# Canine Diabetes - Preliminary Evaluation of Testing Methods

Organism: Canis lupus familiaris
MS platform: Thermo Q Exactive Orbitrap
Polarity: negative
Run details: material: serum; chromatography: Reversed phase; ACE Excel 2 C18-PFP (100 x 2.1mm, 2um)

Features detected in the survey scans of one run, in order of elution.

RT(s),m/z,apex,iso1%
614,275.023,1.1e5,15
614,498.290,9.3e4,31
614,347.153,8.3e4,20
614,528.294,3.7e4,-
615,347.244,1.6e5,20
615,449.276,4.4e4,21
615,227.090,4.4e4,-
615,128.960,4.1e4,-
615,241.108,3.6e4,-
616,138.020,2.1e5,7
616,187.098,1.2e5,-
616,143.108,8.2e4,-
616,155.071,4.3e4,-
617,244.995,2.5e5,10
617,213.113,1.6e5,11
617,154.899,3.2e4,-
618,319.130,1.7e5,-
618,264.012,4.7e4,-
618,180.030,3.3e4,-
619,271.155,1.0e5,-
619,185.118,4.3e4,-
620,225.113,2.5e5,13
620,277.073,1.8e5,11
621,437.215,3.9e5,23
621,405.205,1.8e5,20
621,169.087,1.3e5,-
621,232.967,1.0e5,-
621,325.202,7.9e4,-
621,215.128,6.4e4,-
621,195.102,5.7e4,-
621,499.186,5.4e4,-
621,234.965,4.4e4,-
621,505.203,4.1e4,-
622,140.047,5.1e4,-
622,259.064,4.0e4,-
622,306.968,2.1e5,11
622,304.914,9.3e4,-
623,449.276,1.3e5,-
623,439.247,5.5e4,-
623,162.056,4.4e4,-
625,225.113,2.2e5,-
625,373.169,2.0e5,19
625,229.054,1.9e5,11
625,211.098,9.4e4,-
625,427.197,7.7e4,-
626,92.025,1.8e5,-
626,179.108,6.0e4,-
626,342.926,3.6e4,-
626,213.113,3.3e4,-
627,215.129,4.2e5,12
627,248.129,4.1e5,15
627,340.929,4.7e4,-
627,237.111,4.5e4,-
627,316.117,3.4e4,-
628,180.900,1.0e5,-
628,205.062,2.7e5,10
628,439.247,1.7e5,25
628,429.213,1.1e5,-
629,253.108,3.8e5,-
629,151.040,3.7e4,-
630,227.129,8.5e4,16
630,405.249,5.6e4,17
631,353.233,1.1e5,-
631,329.233,1.1e5,17
631,301.072,8.2e4,-
632,287.140,2.8e5,-
632,661.359,7.8e4,-
632,217.063,3.9e4,-
633,181.087,3.7e5,11
633,310.164,1.4e5,-
633,173.118,1.2e5,-
633,327.127,6.5e4,15
633,180.079,4.4e4,-
634,102.949,7.0e4,-
635,188.933,4.4e4,-
635,257.176,4.2e4,-
635,327.652,3.7e4,31
635,439.247,1.6e5,24
635,210.041,5.8e4,-
635,378.918,3.9e4,-
635,183.102,3.5e4,-
637,227.129,1.8e5,13
638,169.087,9.2e4,-
638,144.943,3.2e4,-
639,498.290,3.3e5,29
639,187.098,9.7e4,-
639,209.118,7.2e4,-
639,236.129,6.1e4,-
639,143.108,5.4e4,-
639,267.087,4.4e4,-
639,121.041,3.5e4,-
641,254.093,2.5e5,-
642,115.040,1.4e5,-
642,237.113,6.1e4,-
642,331.158,4.5e4,-
642,373.169,4.2e4,23
642,141.092,4.0e4,-
642,329.233,3.8e4,-
643,88.988,2.5e5,-
643,375.185,1.0e5,23
643,193.025,5.8e4,-
643,419.265,8.4e4,27
644,119.947,1.2e5,-
644,253.018,6.1e4,-
645,225.150,1.2e5,-
645,437.216,1.1e5,25
645,182.897,3.3e4,-
646,659.344,1.1e5,-
646,146.966,9.9e4,-
646,405.205,4.9e4,-
646,239.129,3.2e4,-
647,258.916,7.9e4,-
647,336.657,3.7e4,48
648,498.290,4.3e5,30
648,136.910,5.1e4,-
648,351.218,4.8e4,-
648,326.903,3.3e4,-
648,674.322,3.0e4,-
649,249.023,5.7e4,12
651,324.904,2.1e5,14
651,265.017,1.8e5,11
651,169.087,7.4e4,-
651,134.007,2.2e5,-
651,291.037,5.5e4,-
651,313.120,5.2e4,-
651,164.084,3.4e4,-
652,229.144,3.8e5,-
652,157.064,2.3e5,-
652,266.117,2.1e5,-
652,326.128,1.8e5,-
652,328.116,1.3e5,-
652,303.135,1.1e5,-
652,333.145,1.0e5,-
652,356.086,8.7e4,-
652,98.995,7.8e4,-
652,434.102,7.2e4,-
652,268.113,7.0e4,-
652,314.184,6.8e4,-
652,350.098,6.5e4,-
652,378.070,6.2e4,-
652,259.064,6.2e4,-
652,496.073,3.2e4,-
652,251.127,3.2e4,-
653,315.118,3.6e5,13
653,375.185,2.9e5,21
653,84.081,1.9e5,-
653,376.070,1.6e5,-
653,428.085,1.2e5,-
653,356.013,8.3e4,-
653,350.069,4.7e4,-
653,444.058,4.1e4,-
653,431.228,3.3e4,-
653,199.097,3.2e4,-
654,257.176,4.7e4,-
654,489.104,4.0e4,-
654,397.167,3.1e4,-
655,187.134,1.5e5,-
655,309.171,7.6e4,-
655,92.928,5.6e4,-
656,170.944,6.3e4,-
656,90.981,3.0e4,-
657,397.221,3.0e5,22
657,166.087,1.5e5,-
657,365.210,1.4e5,-
657,98.024,6.4e4,-
657,459.192,5.1e4,-
657,121.944,4.6e4,-
657,465.208,4.4e4,-
657,367.207,4.3e4,-
658,341.143,1.6e5,21
658,197.963,8.9e4,-
658,232.915,6.4e4,-
658,203.129,4.0e4,-
659,229.144,2.6e5,-
660,129.976,1.9e5,-
660,624.313,5.8e4,38
660,546.297,3.8e4,32
661,248.960,1.6e5,-
662,241.145,7.3e4,-
662,183.005,6.8e4,-
662,91.030,3.6e4,-
664,397.221,4.1e5,22
664,449.276,3.5e5,24
664,425.182,2.2e5,-
664,365.210,1.8e5,-
664,439.247,1.2e5,24
664,459.192,6.4e4,-
664,465.209,6.1e4,-
664,387.192,5.7e4,-
664,367.207,4.6e4,-
665,433.281,9.6e4,29
665,403.270,5.3e4,20
665,173.118,4.4e4,-
666,278.982,7.6e4,-
667,179.071,1.4e5,-
667,180.080,8.6e4,-
667,251.129,6.3e4,-
667,213.150,5.1e4,-
667,181.088,3.7e4,-
669,307.130,3.5e5,19
669,190.051,1.4e5,-
669,119.947,1.2e5,-
669,407.280,1.1e5,-
669,189.067,3.9e4,-
669,239.060,2.0e5,-
669,373.168,5.2e4,25
669,232.985,4.3e4,-
669,240.060,3.4e4,-
670,288.145,4.2e5,-
670,214.072,2.1e5,-
670,243.160,3.3e4,-
672,211.134,5.1e4,-
673,104.954,1.7e5,-
673,185.118,1.3e5,10
673,237.074,1.1e5,-
673,125.097,7.9e4,-
674,243.102,1.4e5,-
674,301.111,3.7e4,-
675,82.954,4.2e4,-
676,88.988,1.2e5,-
677,227.129,2.5e5,12
678,288.145,4.0e5,-
678,214.072,2.9e5,-
678,171.066,1.7e5,-
678,251.129,1.1e5,-
678,356.133,6.5e4,-
678,199.098,6.4e4,-
678,280.168,4.1e4,-
678,388.213,3.8e4,-
678,253.145,1.3e5,-
678,290.197,1.3e5,17
679,187.134,1.2e5,-
679,237.113,3.6e4,-
679,272.187,3.4e4,12
680,188.952,8.1e4,-
681,260.916,5.2e4,-
681,90.933,3.6e4,-
683,146.966,1.3e5,-
683,152.035,4.1e4,-
683,359.190,3.7e4,-
684,239.129,3.3e4,-
684,127.874,3.0e4,-
685,221.082,2.5e5,17
685,355.158,4.4e4,-
685,364.048,3.7e4,-
685,400.099,3.9e5,-
685,91.055,3.2e5,-
685,349.102,2.2e5,22
685,324.079,2.1e5,-
685,362.100,2.0e5,-
685,310.130,1.9e5,-
685,302.098,1.6e5,-
685,389.996,1.1e5,-
685,410.054,1.1e5,-
685,462.069,9.4e4,-
685,360.111,8.2e4,-
685,366.049,6.8e4,-
685,390.070,5.5e4,-
685,98.996,5.1e4,-
686,315.181,1.5e5,-
687,339.112,3.8e5,18
687,142.066,3.6e5,-
687,433.093,3.2e5,-
687,186.056,2.9e5,14
687,349.140,2.6e5,-
687,363.091,1.8e5,-
687,401.111,1.6e5,-
687,399.122,1.3e5,-
687,449.065,9.9e4,-
687,507.096,5.8e4,-
687,290.034,5.0e4,-
688,439.110,2.9e5,20
688,155.108,6.3e4,-
689,119.947,1.3e5,-
689,121.944,5.1e4,-
690,243.160,3.2e5,-
690,248.980,2.7e5,-
690,294.986,1.0e5,-
690,335.223,6.1e4,-
690,304.914,5.2e4,-
690,232.915,4.8e4,-
690,265.142,3.7e4,-
690,183.103,3.0e4,-
691,166.924,8.9e4,-
691,170.944,6.7e4,-
691,387.287,4.8e4,-
691,249.113,4.6e4,-
692,197.963,1.0e5,-
693,331.249,8.3e4,-
693,310.931,7.6e4,-
694,513.245,6.5e4,-
694,201.150,6.1e4,-
694,270.207,4.6e4,-
694,503.217,4.1e4,-
696,91.030,3.4e4,-
696,179.071,4.0e4,-
697,180.103,4.2e5,-
698,207.103,6.9e4,-
698,251.093,6.3e4,-
699,397.221,2.9e5,23
699,253.145,1.2e5,-
699,365.210,1.1e5,21
699,465.208,4.7e4,-
699,387.192,4.5e4,-
699,459.191,4.0e4,-
700,255.160,1.3e5,15
700,237.113,3.1e4,-
701,195.913,5.4e4,-
701,197.910,4.4e4,-
702,584.357,1.6e5,29
704,214.087,7.2e4,-
704,75.008,4.3e4,-
705,445.296,1.8e5,30
706,311.186,1.6e5,16
706,238.932,4.5e4,-
706,378.918,3.7e4,-
707,193.087,7.0e4,-
707,269.176,3.7e4,-
709,325.202,1.1e5,-
709,207.931,4.5e4,-
709,313.166,3.2e4,-
710,187.134,1.0e5,-
710,258.916,6.9e4,-
710,287.223,4.0e4,-
711,311.223,1.6e5,-
711,207.139,1.4e5,-
711,241.145,4.7e4,-
712,201.991,1.5e5,-
712,92.928,5.5e4,-
712,203.988,4.2e4,-
712,347.161,4.1e4,-
712,477.322,3.4e4,-
713,331.249,1.1e5,-
713,90.933,4.9e4,-
713,94.925,3.8e4,-
714,239.165,1.5e5,-
714,307.155,9.8e4,-
716,117.019,5.0e4,-
717,257.176,1.9e5,16
718,314.161,2.1e5,-
718,240.088,1.2e5,-
718,197.082,7.3e4,-
719,316.948,5.9e4,-
719,179.056,3.6e5,-
719,215.033,3.3e5,-
719,225.062,2.0e5,-
719,101.024,8.2e4,-
719,119.036,3.4e4,-
719,135.031,3.1e4,-
720,309.171,3.9e5,18
720,183.103,4.6e4,-
720,201.150,4.0e4,-
720,377.158,3.5e4,-
721,257.059,1.4e5,-
722,213.150,3.4e4,-
722,205.942,3.2e4,-
723,214.087,1.6e5,15
723,166.051,3.6e4,-
724,104.954,1.8e5,-
724,279.160,6.3e4,-
725,265.145,7.6e4,-
726,236.142,9.3e4,-
726,177.092,6.5e4,-
726,211.134,3.2e4,-
727,361.163,3.3e5,22
727,236.106,1.1e5,-
727,221.154,1.1e5,-
727,329.152,9.7e4,-
727,395.244,8.4e4,-
727,273.207,6.9e4,-
727,431.221,5.0e4,-
728,90.933,6.2e4,-
728,165.056,3.6e4,-
730,239.165,1.2e5,-
730,377.158,7.1e4,-
730,169.123,5.4e4,-
730,355.177,3.3e4,-
732,207.139,2.3e5,14
732,500.278,1.5e5,31
732,243.196,7.2e4,-
732,266.889,3.2e4,-
733,260.973,1.3e5,-
733,307.192,9.4e4,-
733,262.969,8.0e4,-
733,82.954,6.1e4,-
733,307.155,4.2e4,-
735,180.973,3.1e5,-
735,146.966,1.5e5,-
735,313.238,9.0e4,17
736,248.960,1.7e5,6
736,136.895,9.1e4,-
736,287.223,5.4e4,-
736,215.165,3.1e4,-
737,129.976,2.5e5,-
739,355.176,3.7e4,-
740,435.296,2.6e5,25
740,425.268,8.5e4,-
740,343.213,4.3e4,-
740,500.279,1.3e5,27
742,148.052,3.4e4,-
